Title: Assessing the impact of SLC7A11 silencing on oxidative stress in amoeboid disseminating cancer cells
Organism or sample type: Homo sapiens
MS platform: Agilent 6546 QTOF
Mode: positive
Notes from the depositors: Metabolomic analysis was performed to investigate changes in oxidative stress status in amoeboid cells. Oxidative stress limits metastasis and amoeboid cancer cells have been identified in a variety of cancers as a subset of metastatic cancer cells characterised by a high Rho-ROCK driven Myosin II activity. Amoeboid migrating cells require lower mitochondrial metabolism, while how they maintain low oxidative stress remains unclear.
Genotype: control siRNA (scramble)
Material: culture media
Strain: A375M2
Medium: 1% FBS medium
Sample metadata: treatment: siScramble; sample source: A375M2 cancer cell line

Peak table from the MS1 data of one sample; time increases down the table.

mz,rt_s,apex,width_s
499.154,479,1.1e4,4
451.213,479,1.1e4,6
467.691,479,1.1e4,6
156.101,479,1.0e4,6
653.949,479,8.8e3,10
113.059,479,8.4e3,6
259.066,479,8.1e3,10
691.080,479,7.5e3,5
697.095,479,7.5e3,4
429.146,479,7.4e3,5
174.111,479,7.3e3,6
259.074,479,6.7e3,6
407.177,479,6.7e3,6
418.061,479,6.6e3,9
681.131,479,6.6e3,4
153.051,479,6.1e3,9
616.004,479,5.8e3,9
200.057,479,5.7e3,10
128.001,480,1.8e4,11
609.988,480,1.7e4,9
631.967,480,1.6e4,9
418.048,480,1.5e4,8
458.684,480,8.0e3,7
512.151,480,5.6e3,10
471.972,481,1.2e4,10
200.090,481,1.1e4,9
597.240,481,7.3e3,7
496.184,481,5.9e3,11
150.076,482,2.1e4,5
371.200,482,1.9e4,10
267.093,482,1.8e4,6
174.147,482,1.1e4,4
471.106,482,6.9e3,7
176.090,482,6.9e3,9
217.102,482,6.5e3,16
433.202,483,3.5e4,6
261.088,483,2.1e4,10
192.062,483,7.2e3,9
182.077,483,6.6e3,6
150.021,483,5.5e3,8
181.095,484,1.9e4,25
209.126,484,1.6e4,10
329.075,484,1.0e4,6
169.132,484,8.8e3,4
138.090,484,7.0e3,4
341.909,484,6.5e3,6
231.082,484,6.3e3,6
199.069,485,1.6e4,12
405.171,485,1.2e4,7
143.080,485,1.1e4,10
595.252,485,1.0e4,6
302.158,485,8.3e3,5
307.093,485,8.3e3,6
396.893,485,7.3e3,24
110.974,485,6.6e3,6
647.934,485,6.1e3,10
155.080,486,7.4e3,9
180.061,486,6.5e3,5
273.093,486,6.1e3,7
247.072,487,2.7e4,6
276.129,487,2.5e4,5
184.005,487,1.4e4,6
174.021,487,1.3e4,5
253.080,487,1.2e4,6
291.036,487,1.1e4,5
132.010,487,1.1e4,6
460.982,487,8.6e3,5
230.889,487,6.4e3,39
201.067,488,2.4e4,6
130.064,488,1.3e4,8
212.036,488,7.3e3,11
110.059,488,6.9e3,17
363.114,488,6.5e3,6
352.944,488,5.7e3,11
102.090,489,2.3e4,6
321.142,489,2.2e4,4
485.354,489,1.7e4,5
341.129,489,6.4e3,16
250.150,489,6.3e3,5
134.059,490,3.0e4,9
144.064,490,1.6e4,6
122.059,490,1.4e4,9
106.064,490,1.4e4,9
123.067,490,1.2e4,9
374.902,490,1.1e4,40
588.821,490,7.8e3,43
604.788,490,7.5e3,40
395.141,490,6.7e3,7
309.153,490,6.4e3,6
299.059,491,1.1e4,38
275.101,491,7.1e3,17
158.968,491,6.4e3,9
249.121,492,1.8e4,9
214.926,492,1.7e4,11
231.110,492,5.9e3,9
151.061,493,2.4e4,9
376.114,493,1.7e4,11
247.106,493,1.4e4,10
100.075,493,1.3e4,10
160.074,493,8.0e3,10
